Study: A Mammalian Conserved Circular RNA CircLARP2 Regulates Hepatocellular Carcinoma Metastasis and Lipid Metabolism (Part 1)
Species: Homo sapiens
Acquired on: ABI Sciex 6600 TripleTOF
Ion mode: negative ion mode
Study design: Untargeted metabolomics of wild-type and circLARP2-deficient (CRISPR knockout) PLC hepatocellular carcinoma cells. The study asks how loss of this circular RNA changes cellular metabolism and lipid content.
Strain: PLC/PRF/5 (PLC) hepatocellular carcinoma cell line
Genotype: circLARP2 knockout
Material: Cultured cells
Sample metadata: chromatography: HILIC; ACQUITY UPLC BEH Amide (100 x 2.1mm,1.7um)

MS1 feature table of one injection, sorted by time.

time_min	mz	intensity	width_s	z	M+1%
12.26	828.594	4.3e5	6	1	57
12.26	807.590	2.0e5	14	-	-
12.26	930.596	1.4e5	10	1	38
12.26	1618.246	1.4e5	7	1	133
12.26	982.601	1.3e5	10	-	-
12.26	874.572	1.1e5	11	-	-
12.26	1512.174	1.1e5	8	1	91
12.27	757.628	6.7e5	8	1	45
12.27	914.615	5.4e5	11	1	49
12.27	946.575	3.3e5	9	1	41
12.27	1209.781	2.2e5	7	1	61
12.27	1574.192	1.2e5	6	1	100
12.29	766.579	9.4e5	15	1	52
12.29	1287.797	8.4e5	7	1	78
12.29	870.566	4.9e5	7	1	51
12.29	694.601	3.4e5	7	1	40
12.29	864.576	2.5e5	10	-	-
12.29	625.563	1.8e5	6	-	-
12.29	1355.780	1.3e5	4	1	107
12.29	1550.190	1.2e5	8	1	136
12.29	1014.562	1.1e5	6	-	-
12.29	1349.764	1.1e5	6	-	-
12.31	857.680	1.2e6	16	1	54
12.31	869.682	9.0e5	8	1	57
12.31	1564.233	3.2e5	6	1	111
12.31	1591.259	2.3e5	14	-	-
12.31	936.674	2.0e5	13	1	74
12.31	668.587	1.8e5	8	-	-
12.31	856.609	1.5e5	28	-	-
12.31	669.590	1.3e5	6	-	-
12.31	1241.790	1.2e5	8	-	-
12.31	792.205	1.1e5	6	-	-
12.33	688.591	8.0e5	10	1	48
12.33	1052.697	6.9e5	7	1	72
12.33	928.590	2.8e5	8	1	51
12.33	566.554	2.7e5	7	1	48
12.33	1540.228	2.2e5	7	1	110
12.33	922.575	2.1e5	9	1	52
12.33	1524.174	1.6e5	6	1	68
12.33	642.587	1.3e5	8	-	-
12.33	925.668	1.0e5	8	-	-
12.34	782.574	5.1e5	8	1	50
12.34	1261.781	3.1e5	6	1	69
12.34	599.531	3.0e5	6	1	37
12.34	563.554	1.7e5	6	-	-
12.34	882.521	1.5e5	7	-	-
12.34	602.531	1.4e5	6	-	-
12.36	1147.788	1.2e6	9	1	80
12.36	820.551	1.0e6	7	1	50
12.36	626.550	2.7e5	6	1	33
12.36	677.548	2.3e5	7	1	46
12.36	1500.182	2.2e5	5	1	81
12.36	1526.192	2.1e5	11	1	102
12.36	888.536	1.8e5	6	1	57
12.36	900.594	1.4e5	18	-	-
12.36	764.584	1.2e5	22	-	-
12.36	748.531	1.1e5	32	-	-
12.36	950.509	9.7e4	5	-	-
12.38	1566.245	3.2e5	10	1	95
12.38	638.575	2.6e5	7	1	45
12.38	1200.763	1.9e5	8	1	71
12.38	1553.211	1.3e5	16	-	-
12.38	1634.235	1.1e5	12	1	82
12.39	898.658	5.7e5	13	-	-
12.39	1168.755	5.0e5	7	1	70
12.39	624.505	3.7e5	6	1	42
12.39	662.613	3.0e5	6	1	42
12.39	395.391	2.9e5	6	1	29
12.39	1314.757	2.8e5	8	1	80
12.39	809.604	2.4e5	16	-	-
12.39	1262.735	2.0e5	5	-	-
12.39	1308.741	1.8e5	8	1	59
12.39	301.932	1.4e5	7	-	-
12.39	1518.189	1.3e5	13	1	110
12.39	698.589	1.1e5	5	-	-
12.41	708.618	1.2e6	6	1	43
12.41	782.611	3.8e5	8	-	-
12.41	948.590	3.3e5	12	-	-
12.41	743.582	2.0e5	10	-	-
12.41	1032.725	1.4e5	5	-	-
12.41	580.534	1.3e5	5	-	-
12.43	1468.931	7.9e5	6	1	81
12.43	872.581	5.6e5	9	1	48
12.43	1578.221	1.9e5	10	1	89
12.43	819.056	1.5e5	10	-	-
12.43	818.184	1.3e5	10	-	-
12.43	1570.229	1.1e5	5	-	-
12.43	934.546	1.0e5	15	-	-
12.44	1592.263	4.8e5	9	1	97
12.44	1544.207	3.7e5	7	1	105
12.44	910.617	2.9e5	11	-	-
12.44	828.658	2.6e5	7	-	-
12.44	636.596	2.1e5	8	1	46
12.44	900.535	1.9e5	9	1	67
12.44	920.680	1.8e5	8	-	-
12.44	1618.283	1.7e5	10	-	-
12.44	1612.194	1.5e5	10	1	79
12.44	671.550	1.3e5	4	-	-
12.44	377.274	1.1e5	28	-	-
12.44	940.568	1.0e5	7	1	71
